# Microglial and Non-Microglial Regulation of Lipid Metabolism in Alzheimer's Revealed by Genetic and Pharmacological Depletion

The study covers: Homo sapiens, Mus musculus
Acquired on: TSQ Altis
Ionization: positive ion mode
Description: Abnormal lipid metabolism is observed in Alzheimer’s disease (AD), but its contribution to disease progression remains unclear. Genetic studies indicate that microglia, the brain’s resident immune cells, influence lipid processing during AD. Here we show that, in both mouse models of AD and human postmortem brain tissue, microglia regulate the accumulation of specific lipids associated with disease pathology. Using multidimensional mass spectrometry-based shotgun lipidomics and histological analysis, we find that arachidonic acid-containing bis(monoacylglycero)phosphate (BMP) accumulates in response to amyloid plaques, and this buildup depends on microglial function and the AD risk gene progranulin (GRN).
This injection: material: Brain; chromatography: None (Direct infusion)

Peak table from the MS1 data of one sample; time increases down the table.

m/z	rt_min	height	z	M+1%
938.3	0.04	4.9e5	-	-
629.4	0.06	7.2e5	-	-
528.4	0.06	5.2e5	-	-
626.4	0.06	4.6e5	-	-
639.5	0.07	4.4e5	-	-
511.4	0.08	5.8e5	-	-
990.5	0.08	4.6e5	-	-
555.7	0.08	5.0e5	-	-
571.8	0.08	4.4e5	-	-
627.0	0.10	6.6e5	-	-
602.7	0.10	4.9e5	-	-
935.5	0.10	4.9e5	-	-
712.0	0.10	4.6e5	-	-
660.2	0.10	4.4e5	-	-
864.2	0.11	5.3e5	-	-
519.0	0.12	7.3e5	-	-
566.8	0.12	4.7e5	-	-
654.5	0.12	4.4e5	-	-
726.1	0.12	4.4e5	1	49
817.6	0.13	1.2e6	-	-
621.5	0.13	4.7e5	-	-
627.5	0.13	7.4e5	-	-
551.7	0.14	4.5e5	-	-
743.4	0.59	6.6e6	1	57
728.4	0.59	1.7e6	-	-
742.5	0.59	1.5e6	-	-
949.6	0.59	8.4e5	1	74
948.5	0.59	7.6e5	-	-
947.4	0.59	7.6e5	-	-
951.6	0.59	6.4e5	-	-
969.5	0.59	5.6e5	-	-
994.3	0.59	5.6e5	-	-
993.6	0.59	5.1e5	-	-
992.6	0.59	5.0e5	-	-
954.5	0.59	4.9e5	-	-
573.3	0.60	3.2e7	1	34
613.4	0.60	2.2e7	1	41
569.4	0.60	2.0e7	1	43
749.5	0.60	1.7e7	1	55
525.3	0.60	1.5e7	1	37
585.3	0.60	1.5e7	1	36
589.3	0.60	1.5e7	1	31
529.3	0.60	1.3e7	-	-
789.5	0.60	1.3e7	1	53
765.4	0.60	1.3e7	-	-
793.5	0.60	1.2e7	1	62
766.5	0.60	1.1e7	1	58
617.3	0.60	1.0e7	1	36
761.5	0.60	8.1e6	1	52
759.5	0.60	7.7e6	1	73
611.3	0.60	7.7e6	1	63
523.3	0.60	7.7e6	1	51
584.3	0.60	7.6e6	-	-
577.2	0.60	6.9e6	1	50
607.3	0.60	6.3e6	1	45
563.3	0.60	5.4e6	-	-
788.5	0.60	5.2e6	-	-
787.5	0.60	4.9e6	-	-
775.5	0.60	4.6e6	1	55
572.4	0.60	4.5e6	-	-
783.5	0.60	4.2e6	1	65
519.3	0.60	4.2e6	1	40
782.5	0.60	4.2e6	-	-
511.2	0.60	4.2e6	-	-
781.5	0.60	4.1e6	-	-
748.5	0.60	4.0e6	-	-
593.3	0.60	4.0e6	1	43
777.4	0.60	4.0e6	1	61
763.5	0.60	3.8e6	-	-
774.5	0.60	3.8e6	-	-
509.3	0.60	3.7e6	-	-
798.5	0.60	3.7e6	1	77
792.5	0.60	3.4e6	-	-
753.4	0.60	3.2e6	-	-
803.5	0.60	3.2e6	-	-
599.3	0.60	3.1e6	1	51
581.3	0.60	3.1e6	-	-
579.3	0.60	3.1e6	-	-
764.5	0.60	3.0e6	-	-
773.5	0.60	3.0e6	-	-
580.3	0.60	2.7e6	-	-
754.5	0.60	2.7e6	-	-
512.3	0.60	2.7e6	-	-
771.4	0.60	2.6e6	-	-
682.4	0.60	2.6e6	-	-
797.5	0.60	2.6e6	-	-
756.5	0.60	2.5e6	-	-
758.6	0.60	2.5e6	-	-
557.3	0.60	2.4e6	-	-
801.5	0.60	2.2e6	1	78
755.5	0.60	2.2e6	-	-
757.5	0.60	2.1e6	-	-
582.2	0.60	2.1e6	-	-
772.5	0.60	2.1e6	-	-
898.5	0.60	1.9e6	1	73
597.3	0.60	1.8e6	1	61
897.5	0.60	1.7e6	-	-
504.3	0.60	1.6e6	-	-
535.3	0.60	1.5e6	-	-
601.4	0.60	1.4e6	1	47
